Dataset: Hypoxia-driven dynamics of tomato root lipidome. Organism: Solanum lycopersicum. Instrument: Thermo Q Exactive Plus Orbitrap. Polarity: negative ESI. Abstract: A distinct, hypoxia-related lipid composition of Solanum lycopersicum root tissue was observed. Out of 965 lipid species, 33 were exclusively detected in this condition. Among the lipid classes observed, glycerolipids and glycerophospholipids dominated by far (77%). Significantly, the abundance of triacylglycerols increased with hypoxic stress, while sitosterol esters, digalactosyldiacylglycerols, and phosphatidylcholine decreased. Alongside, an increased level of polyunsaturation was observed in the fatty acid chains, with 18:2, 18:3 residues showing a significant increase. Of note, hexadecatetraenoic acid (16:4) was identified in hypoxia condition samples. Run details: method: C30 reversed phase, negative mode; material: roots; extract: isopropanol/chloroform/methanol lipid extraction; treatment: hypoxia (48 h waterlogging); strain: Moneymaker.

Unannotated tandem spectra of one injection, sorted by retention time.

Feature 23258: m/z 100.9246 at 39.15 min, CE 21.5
99.9244(279); 100.9247(216); 100.9322(1000); 100.9650(7)

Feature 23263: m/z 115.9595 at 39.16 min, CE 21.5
70.3332(103); 99.9244(1000)

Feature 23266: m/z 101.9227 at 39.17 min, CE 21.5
99.9244(1000); 101.9227(755)

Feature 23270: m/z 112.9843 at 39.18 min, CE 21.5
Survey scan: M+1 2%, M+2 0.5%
68.9943(1000); 112.9842(100)

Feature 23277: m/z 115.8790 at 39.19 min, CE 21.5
70.2979(159); 99.9244(1000)

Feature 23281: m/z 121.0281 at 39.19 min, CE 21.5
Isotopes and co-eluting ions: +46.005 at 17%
51.3693(28); 66.4559(29); 70.6696(221); 74.1489(30); 79.2215(28); 94.0284(81); 121.0282(1000)

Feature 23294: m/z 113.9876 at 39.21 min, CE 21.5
68.9943(420); 69.9976(490); 91.9983(39); 97.9299(1000); 113.9874(103)

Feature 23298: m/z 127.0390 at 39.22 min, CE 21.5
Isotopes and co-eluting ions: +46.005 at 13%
71.0340(1000); 83.0487(826); 127.0390(498)

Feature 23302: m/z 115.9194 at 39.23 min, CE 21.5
70.9967(7); 71.0007(9); 99.9244(120); 115.9194(1000)

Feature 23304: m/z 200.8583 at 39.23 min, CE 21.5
99.9243(78); 200.8584(1000)

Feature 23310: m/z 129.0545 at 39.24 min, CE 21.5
84.9376(356); 85.0279(773); 99.9242(1000); 101.0229(201); 129.0543(289)

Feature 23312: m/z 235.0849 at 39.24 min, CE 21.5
90.9319(256); 103.9190(233); 105.0165(134); 128.9838(146); 134.8934(239); 145.0156(449); 145.9296(171); 146.9583(278); 194.1353(128); 199.8505(1000)

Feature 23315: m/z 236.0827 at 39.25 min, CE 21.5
91.9299(243); 103.9187(431); 104.9272(126); 145.9296(170); 152.9014(114); 174.0089(357); 176.0237(694); 178.0400(1000); 199.8504(255); 200.8504(228); 211.0109(126); 211.9617(134); 236.0823(179)

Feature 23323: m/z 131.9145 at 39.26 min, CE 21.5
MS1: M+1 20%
99.9243(47); 100.9322(65); 115.9194(1000)

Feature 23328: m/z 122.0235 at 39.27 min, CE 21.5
53.3081(39); 54.8070(45); 62.0933(54); 69.4662(795); 70.2507(42); 74.6830(43); 94.0282(336); 97.2682(83); 100.2602(49); 115.5049(46); 122.0236(1000)

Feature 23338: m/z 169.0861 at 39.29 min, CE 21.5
61.0537(34); 71.0487(153); 97.0646(71); 125.0593(93); 125.0959(1000); 132.8696(41); 138.1358(41); 169.0862(422)

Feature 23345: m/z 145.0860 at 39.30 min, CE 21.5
69.9636(130); 99.9244(56); 100.9322(907); 101.9324(103); 115.9194(1000); 116.9195(115); 116.9274(65)

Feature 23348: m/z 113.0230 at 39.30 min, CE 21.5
68.9943(1000)

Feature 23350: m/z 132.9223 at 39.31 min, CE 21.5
100.9323(79); 115.9194(1000); 116.9197(45); 132.9222(190)

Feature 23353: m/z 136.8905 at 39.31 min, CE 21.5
51.9865(11); 86.0741(12); 93.0333(73); 93.0443(16); 136.8906(1000)

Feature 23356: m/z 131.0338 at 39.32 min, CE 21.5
85.0645(119); 87.0437(242); 98.9379(59); 99.9244(246); 113.9249(1000); 131.0335(168)

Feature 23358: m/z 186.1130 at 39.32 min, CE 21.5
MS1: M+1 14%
71.0157(26); 71.0198(31); 125.0959(641); 142.0950(25); 142.8967(52); 158.8920(73); 169.0856(22); 186.1127(1000)

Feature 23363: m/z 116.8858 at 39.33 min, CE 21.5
99.9243(1000); 100.9245(157); 116.8841(55)

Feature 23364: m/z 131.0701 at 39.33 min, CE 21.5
69.0328(30); 72.9799(31); 85.0644(122); 87.0437(404); 98.9377(63); 99.9243(281); 113.9249(1000); 131.0702(172)

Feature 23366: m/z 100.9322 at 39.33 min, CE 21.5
99.9243(246); 100.8985(7); 100.9246(187); 100.9321(1000)

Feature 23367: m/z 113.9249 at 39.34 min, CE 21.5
68.9943(69); 69.9977(89); 89.9681(6); 97.9299(117); 113.9249(1000)

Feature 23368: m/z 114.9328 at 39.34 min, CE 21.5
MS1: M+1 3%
68.9942(36); 97.9299(98); 99.9243(790); 114.9327(1000)

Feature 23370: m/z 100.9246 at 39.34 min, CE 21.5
99.9244(290); 100.8965(6); 100.9028(5); 100.9247(221); 100.9322(1000); 100.9645(6)

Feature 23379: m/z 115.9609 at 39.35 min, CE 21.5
99.9244(1000); 115.9616(41)

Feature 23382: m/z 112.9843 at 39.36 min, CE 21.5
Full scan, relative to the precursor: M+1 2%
68.9942(1000); 112.9842(102)

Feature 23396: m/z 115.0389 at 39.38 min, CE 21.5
97.9301(97); 99.9244(1000)

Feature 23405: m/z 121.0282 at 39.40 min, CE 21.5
94.0284(62); 94.1208(26); 121.0282(1000)

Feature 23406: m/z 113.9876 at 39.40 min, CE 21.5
68.9942(625); 69.9977(564); 86.0261(41); 97.9299(1000); 113.9878(91)

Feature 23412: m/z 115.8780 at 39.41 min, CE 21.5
99.9243(1000)

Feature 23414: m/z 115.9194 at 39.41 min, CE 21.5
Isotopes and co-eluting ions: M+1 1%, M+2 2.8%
70.9998(12); 99.9244(126); 115.9194(1000)

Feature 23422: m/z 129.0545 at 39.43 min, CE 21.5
85.0280(824); 99.9244(1000); 101.0229(218); 129.0544(268)

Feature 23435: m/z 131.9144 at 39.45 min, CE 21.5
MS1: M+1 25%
99.9244(47); 100.9323(65); 115.9194(1000)

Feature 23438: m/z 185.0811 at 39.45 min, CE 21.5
99.9243(149); 123.0804(153); 125.0959(255); 140.8986(435); 141.0909(1000); 156.8939(805); 185.0811(672)

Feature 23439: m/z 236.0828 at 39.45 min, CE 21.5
91.9298(147); 103.9189(351); 117.9837(118); 145.9299(194); 174.0085(229); 176.0250(679); 178.0400(1000); 190.9279(204); 199.8491(164); 208.7857(111); 236.0827(303)

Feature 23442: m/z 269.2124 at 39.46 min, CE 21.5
63.0683(44); 166.1199(47); 269.2127(1000)
